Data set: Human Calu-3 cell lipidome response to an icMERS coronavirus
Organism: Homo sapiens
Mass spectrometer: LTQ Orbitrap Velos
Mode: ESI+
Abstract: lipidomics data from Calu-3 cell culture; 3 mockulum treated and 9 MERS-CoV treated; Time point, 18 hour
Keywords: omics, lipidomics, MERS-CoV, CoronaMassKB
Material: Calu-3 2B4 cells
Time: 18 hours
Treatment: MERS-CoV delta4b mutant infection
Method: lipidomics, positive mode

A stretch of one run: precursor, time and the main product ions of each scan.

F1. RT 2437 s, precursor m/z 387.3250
+ (0-5%):
149.0549 215.1941 285.2227 370.4219
++ (5-25%):
173.1275 202.1302 217.2068 219.2477 331.3316
++++ (60-100%):
201.0822

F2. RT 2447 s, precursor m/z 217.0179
+ (0-5%):
88.9843 98.9128 133.1218
++ (5-25%):
111.1087 125.1607 145.1820 158.2025 189.0597 191.0385 199.1446
+++ (25-60%):
157.1236 175.1086
++++ (60-100%):
155.1150 173.1298

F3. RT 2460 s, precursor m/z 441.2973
++ (5-25%):
123.0180 128.9659 141.1150 155.9357 184.9930 207.1746 209.0784 218.0578 228.7870 253.1996 259.1877 273.2496 283.2567 287.1963 301.2139 311.2216 316.1819 325.3201 332.2838 347.2004 357.0974 369.2344 371.4008 385.4034 395.3204 397.3069 399.2888 406.2581 409.3701 422.3539
+++ (25-60%):
381.1175 383.2678 405.4429 424.4172
++++ (60-100%):
315.1468 423.4019

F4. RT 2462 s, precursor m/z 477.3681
+ (0-5%):
121.9195 150.9697 157.1163 193.2016 207.0910 210.2676 231.2576 233.2195 341.3505 349.1292 354.3361 365.7055 376.4381 398.2478 401.3020 403.3702 404.4406 406.3349 415.5039 420.3726 434.3646 441.4844 442.5201
++ (5-25%):
212.2419 392.0546 393.2078 417.5092 418.3576 419.4344 421.5115 432.4575 460.5201 468.9453
++++ (60-100%):
459.5276

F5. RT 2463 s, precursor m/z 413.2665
+ (0-5%):
216.9603 222.1189 223.1520 226.9587 229.1454 241.0243 253.1588 270.2885 284.3144 321.2627 325.3693 328.9768 335.2840 346.2608 372.3517 394.4044
++ (5-25%):
231.0894 255.2704 257.2901 259.3134 267.0934 269.3196 273.1879 283.2243 287.2666 298.3618 302.2231 323.1791 328.1793 353.3019 357.4314 369.2567 379.3290 408.0122
++++ (60-100%):
301.2416 395.3749

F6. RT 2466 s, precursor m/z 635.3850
+ (0-5%):
401.3208 617.4492
++ (5-25%):
513.4553 523.3967 618.5208
+++ (25-60%):
457.3217
++++ (60-100%):
579.3857

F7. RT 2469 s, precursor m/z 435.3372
++ (5-25%):
85.0685 86.0758 99.1096 100.0398 123.1379 129.0942 141.1169 142.1201 143.1109 154.0628 211.0218 275.2367 276.1231 289.2015 290.1258 291.2132 293.2640 307.2148 308.2090 309.2175 321.0269 350.9732 375.4145 379.3312 389.4536 399.4701
+++ (25-60%):
127.0653 128.1245 277.2133 294.2451 295.2102 322.8766 377.4202 418.5082
++++ (60-100%):
171.1109 417.4251

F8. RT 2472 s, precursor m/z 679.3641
++ (5-25%):
161.0782 184.0089 306.0211 307.0209 309.2706 311.3702 375.8180 403.8339 444.3369 445.2761 483.0480 505.3879 512.5068 535.6691 539.2706 552.5899 561.4562 567.5045 577.5779 581.7198 596.8114 597.4992 622.4427 623.4044 626.6092 633.5988 635.4350 637.5085 643.2903 649.7978 652.7592
+++ (25-60%):
594.3961 619.2607 661.6913
++++ (60-100%):
621.3030 662.4294

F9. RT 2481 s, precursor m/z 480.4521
+ (0-5%):
123.1528 141.1279 242.1281 263.2725 279.1224 296.2720 297.6801 304.3489 311.0235 343.3666 355.1784 359.3915 360.3660 366.4507 392.3527 408.4660 417.1166 437.2296 449.5119 450.9266
++ (5-25%):
286.2473 339.2380 375.4058 395.1090 406.3934 407.4347 419.3335 420.3476 422.6830 423.3753 424.4290 434.3694 464.3060
+++ (25-60%):
435.3312 463.4298
++++ (60-100%):
462.4624

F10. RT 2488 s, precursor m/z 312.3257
++ (5-25%):
95.1291 102.0914 109.0216 111.0877 124.1524 137.1010 139.0419 155.0876 165.1449 172.0958 177.2118 178.2033 179.1780 183.1497 184.2271 200.1134 226.0912 228.0735 235.0513 237.2101 242.1530 249.1479 251.0809 254.1794 255.1602 255.9231 262.3053 267.2896 270.9966 280.0802 292.3415
+++ (25-60%):
227.0632 252.2095 253.2465
++++ (60-100%):
294.3372 295.3161

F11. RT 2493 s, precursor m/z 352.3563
+ (0-5%):
85.1119 95.0196 128.9220 135.0795 140.0800 152.1089 156.1488 169.1613 171.2149 200.0941 269.3320 281.0820 299.3672 309.0879
++ (5-25%):
81.0101 97.1021 145.1197 149.0811 184.1913 189.2058 193.1818 194.1126 207.1872 212.2614 223.2631 270.8337 275.2340 279.3144 282.2002 316.2219 321.2989 336.1830
+++ (25-60%):
142.1414 266.9722 292.1339
++++ (60-100%):
335.3847

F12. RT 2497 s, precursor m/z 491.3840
+ (0-5%):
165.2041 183.0396 194.0727 205.2494 223.1640 251.1403 263.2957 280.2505 382.2123 391.3318 405.4233 406.0420 410.4168 415.0764 435.4631 437.4393 447.6812 455.5359 483.3484
++ (5-25%):
123.0441 177.1649 188.8489 209.2327 321.2469 343.2194 344.8214 362.2043 371.1881 392.2616 407.3044 431.3770 433.4782 445.3675
+++ (25-60%):
210.1970 474.5485
++++ (60-100%):
473.4843

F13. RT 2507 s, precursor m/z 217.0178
+ (0-5%):
71.8880 130.0181 145.0368 147.0067 200.1595
++ (5-25%):
111.0402 128.9912 158.0169 161.0675
+++ (25-60%):
157.1387 173.0947 175.1440
++++ (60-100%):
155.0337 199.0955

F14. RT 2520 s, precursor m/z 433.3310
+ (0-5%):
321.0488 415.5093
++ (5-25%):
99.0643 148.9691
+++ (25-60%):
85.0583 293.1935 307.1930
++++ (60-100%):
127.0507 141.0623 275.0760 289.0974

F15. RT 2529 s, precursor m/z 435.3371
++ (5-25%):
87.0628 99.1350 100.0681 123.0452 143.1683 148.8957 151.1290 154.0156 294.1475 295.2380 308.2866 321.0880 322.9733 325.0570 365.3026 369.3155 375.4220 378.2674 393.2127 419.4727
+++ (25-60%):
85.0911 128.0153 142.0504 171.0646 275.1170 276.1478 289.2098 309.2447 377.2895 418.3981
++++ (60-100%):
127.1044 141.0823 277.2475 290.1586 291.2225 417.3451

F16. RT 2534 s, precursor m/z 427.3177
+ (0-5%):
111.0548 130.1318 142.0328 142.9705 146.9809 197.0601 215.1128 218.2066 231.2249 275.3090 281.2878 289.3525 297.2700 308.2776 357.4103 368.6679 377.2886 381.4336 386.2375 391.0323 408.4523
++ (5-25%):
129.0447 185.1397 203.1189 287.2690 295.3291 342.0498 343.2711 364.2716 367.3140 369.4187
+++ (25-60%):
217.0929 307.2821 315.2455
++++ (60-100%):
269.2577 409.4055

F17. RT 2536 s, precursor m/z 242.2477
+ (0-5%):
87.0949
++ (5-25%):
109.9230 116.0021 140.0506 147.1760 151.0864 169.1035 196.2086 197.0719 200.1188 200.8603 206.0987 207.1250 214.9905
+++ (25-60%):
168.0525 172.1480 182.2154 187.1141 233.2263
++++ (60-100%):
224.2043 225.2543

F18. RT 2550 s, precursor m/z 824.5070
+ (0-5%):
241.1156 242.1729 270.2001 295.2001 327.2696 388.1802 532.5906 549.3605 552.8286 602.5963 625.8179 652.6459 678.5574 766.8659
++ (5-25%):
326.2486 369.2288 370.3073 382.2806 383.2881 384.1544 386.2283 387.1955 548.3859 589.5457 604.6418 765.8342 767.8080 806.6058 807.7160
+++ (25-60%):
368.2607 586.3678 605.5735 606.4382 768.6525
++++ (60-100%):
587.3907 588.4054

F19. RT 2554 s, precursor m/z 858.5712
+ (0-5%):
538.7474 547.4888 717.8089 739.6308
++ (5-25%):
184.0596 421.3785 465.0342 475.7479 477.7780 532.5480 534.4141 574.4127 576.4427 598.7114 639.7701 651.7149 658.5483 699.7937 716.5778 718.5577 755.5789 761.1954 764.7266 773.3885 774.4618 783.4639 785.2235 798.4868 800.4480 803.2178 822.5413 841.3963
+++ (25-60%):
659.7429 673.6398 840.6148
++++ (60-100%):
771.6638

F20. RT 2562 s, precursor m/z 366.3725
+ (0-5%):
128.8648 304.3079 306.3033 308.2862 309.0864 324.3451 325.2754 330.3914 331.3154
++ (5-25%):
285.2804 307.2080 348.3381 349.4081
++++ (60-100%):
284.3119

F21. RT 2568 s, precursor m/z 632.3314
++ (5-25%):
265.1254 358.2704 403.1780 432.1351 440.5269 464.1960 470.1778 482.4557 488.2825 519.4164 520.4417 525.8711 540.4597 547.3961 558.5181 560.3872 562.3883 563.2929 573.4834 574.5351 575.2625 586.6218 587.6721 595.7886 596.6768 601.6813 602.4468 616.6258
+++ (25-60%):
163.0589 531.6218 548.0818 572.5504 576.4241 613.8151
++++ (60-100%):
614.6997 615.6349

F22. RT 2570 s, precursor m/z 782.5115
++ (5-25%):
146.9816 303.1702 577.5175 599.5005
+++ (25-60%):
184.0732 260.1645 346.1759
++++ (60-100%):
219.1743

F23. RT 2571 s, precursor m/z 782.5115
+ (0-5%):
722.6177
++ (5-25%):
184.0995 219.1507 244.1154 303.1807 599.5682 764.6269
+++ (25-60%):
260.1268 346.1623 723.5907
++++ (60-100%):
564.3447

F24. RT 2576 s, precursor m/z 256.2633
+ (0-5%):
122.9498 128.1393 129.9041 165.1188 170.0735 174.2216 207.2218
++ (5-25%):
81.0570 97.0627 102.0627 116.0248 125.0402 136.0276 138.9839 144.1095 149.1143 171.0961 173.1039 186.1864 192.1612 195.0996 196.1096 222.1592
+++ (25-60%):
221.1476
++++ (60-100%):
238.2585

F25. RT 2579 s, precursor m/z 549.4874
+ (0-5%):
125.0883 139.1219 235.1575 322.0868 363.2747 389.0494 405.3608 406.4121 419.2572 462.4459 464.2511 467.5088 514.7090 519.1302
++ (5-25%):
135.0176 137.1536 163.1346 183.0828 211.0920 219.1855 293.2804 313.1943 475.5116 487.4353 489.3910 505.9003 513.4287 521.7194 540.1931 540.8415 541.5715
+++ (25-60%):
239.1215 532.4770
++++ (60-100%):
237.1663 531.4637 549.4808

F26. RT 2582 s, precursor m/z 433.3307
+ (0-5%):
320.9739
++ (5-25%):
99.0192 148.9498 293.1001
+++ (25-60%):
85.0375 126.9835 307.1372
++++ (60-100%):
141.0101 275.0500 289.0589

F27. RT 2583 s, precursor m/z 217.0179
+ (0-5%):
114.9835 189.0340
++ (5-25%):
111.0226 119.0247 129.0997 130.0607 131.0633 143.1030 147.1164
+++ (25-60%):
155.0417 157.9807 175.0055 199.1055
++++ (60-100%):
157.1155 173.0582

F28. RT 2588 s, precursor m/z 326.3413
+ (0-5%):
123.9052 143.9787 183.0707 222.0414 223.2249 240.9846 248.2580 259.1304 290.2045
++ (5-25%):
133.0468 177.9372 180.1067 206.1551 210.1818 214.1551 227.9564 238.9306 243.9493 245.0149 247.0807 249.1771 253.0657 266.0500 278.9510 281.1283 284.2729 285.0599 296.9661 299.2703 303.2115 318.1022
+++ (25-60%):
175.0652 267.0625
++++ (60-100%):
251.0236 308.2760 309.2083

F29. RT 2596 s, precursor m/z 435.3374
+ (0-5%):
86.0733 99.1202 148.9603 150.1718 151.0465 154.1448 171.0860 289.2026 309.2711 320.9873 351.0925 379.2853
++ (5-25%):
85.0800 127.1046 141.1360 142.1240 275.2347 276.2440 277.2293 290.2534 291.1385 295.3231 323.0704 377.3877 418.5093
++++ (60-100%):
417.4787

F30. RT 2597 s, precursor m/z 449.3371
+ (0-5%):
142.1184 143.0126 163.0510 165.1031 193.1724 205.2520 211.2650 281.3231 282.1960 295.3429 321.2720 378.7348 387.8259 403.4937 405.4003 409.1287 417.2925 421.3914 428.2586 440.4726
++ (5-25%):
109.0360 123.0800 137.1381 177.1693 308.2268 309.2134 333.2120 365.2177 389.3199 391.9323 393.1317 408.2862 413.3026 432.4465 433.1591
++++ (60-100%):
431.4331

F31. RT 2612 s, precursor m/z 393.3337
+ (0-5%):
95.0850 97.1004 102.8560 109.1010 128.9536 137.1331 149.0235 150.0268 151.0284 183.1377 337.0216 358.3487
+++ (25-60%):
375.3730
++++ (60-100%):
393.3357

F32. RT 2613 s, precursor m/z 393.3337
+ (0-5%):
123.0176 148.9335 150.0552 207.2218 249.2855 263.2962 281.2364 335.3233 339.3088
++ (5-25%):
337.3340 357.3373
+++ (25-60%):
376.3810
++++ (60-100%):
375.4068

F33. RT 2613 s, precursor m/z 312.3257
+ (0-5%):
128.9536 271.1670
++ (5-25%):
253.8905
++++ (60-100%):
312.3260

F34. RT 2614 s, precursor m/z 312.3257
++ (5-25%):
124.1061 129.0529 130.1423 137.0467 139.0677 151.1679 153.1163 154.0506 171.2018 174.0528 183.1490 185.1486 192.1725 209.1349 210.1857 220.1561 226.9999 240.2570 249.0675 252.0879 253.2077 253.9027 255.1969 266.2524 267.1858 269.1980 277.3067 284.3095 291.3619 292.2968 298.3720 304.7753
+++ (25-60%):
271.2584 276.2727
++++ (60-100%):
294.2796 295.2119

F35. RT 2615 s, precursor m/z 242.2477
+ (0-5%):
70.0419 125.1025 167.1669 170.0327 201.9398
++ (5-25%):
96.0825 98.1344 138.9624 147.1156 156.1998 157.1255 158.1908 161.0627 171.1897 178.2010 180.1805 181.1467 182.1346 183.1791 185.0673 200.1940 214.9121
+++ (25-60%):
198.1263 224.2597
++++ (60-100%):
207.0760 225.2796

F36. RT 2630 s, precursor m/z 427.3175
+ (0-5%):
101.1273 110.9610 137.0944 221.2017 235.2260 265.2621 269.8530 295.1623 311.3408 324.6929 341.4083 342.3946 353.2930 365.4519 368.9571 391.3675
++ (5-25%):
129.0690 185.0753 217.1607 287.2655 315.3273 367.3332 371.1688 410.3853
++++ (60-100%):
269.1824 409.3879

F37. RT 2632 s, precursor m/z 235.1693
+ (0-5%):
109.0980 129.0692 135.1715 137.1536 194.0358
++ (5-25%):
123.1086 149.0477 156.8091 161.2018 194.8313 218.2254
+++ (25-60%):
179.1378 193.1995
++++ (60-100%):
217.2160

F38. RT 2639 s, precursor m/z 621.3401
+ (0-5%):
159.0807 199.1688 207.0579 228.2036 233.1089 244.9976 251.1186 255.2316 285.1617 295.1457 313.1111 335.1782 351.2088 377.0907 397.0583 565.2829
++ (5-25%):
147.1169 149.0364 161.0960 173.0363 215.1432 223.0520 227.2004 271.2057 275.0593 279.1144 281.1299 337.1924 433.1538 453.1227 509.1859
+++ (25-60%):
225.0673 229.0988 239.0831
++++ (60-100%):
415.1794 621.3491

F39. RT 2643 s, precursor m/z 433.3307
+ (0-5%):
287.7588 321.0442 323.0301 415.4711
++ (5-25%):
99.0335 293.1813 307.2237
+++ (25-60%):
85.0829 127.0357 141.0728 148.9851
++++ (60-100%):
275.1007 289.1134

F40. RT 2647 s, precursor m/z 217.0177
+ (0-5%):
175.1628 175.9029
++ (5-25%):
111.0193 115.0052 149.0865 155.9269 158.0894 200.0247
+++ (25-60%):
157.2020 199.2240
++++ (60-100%):
154.9740 173.1093
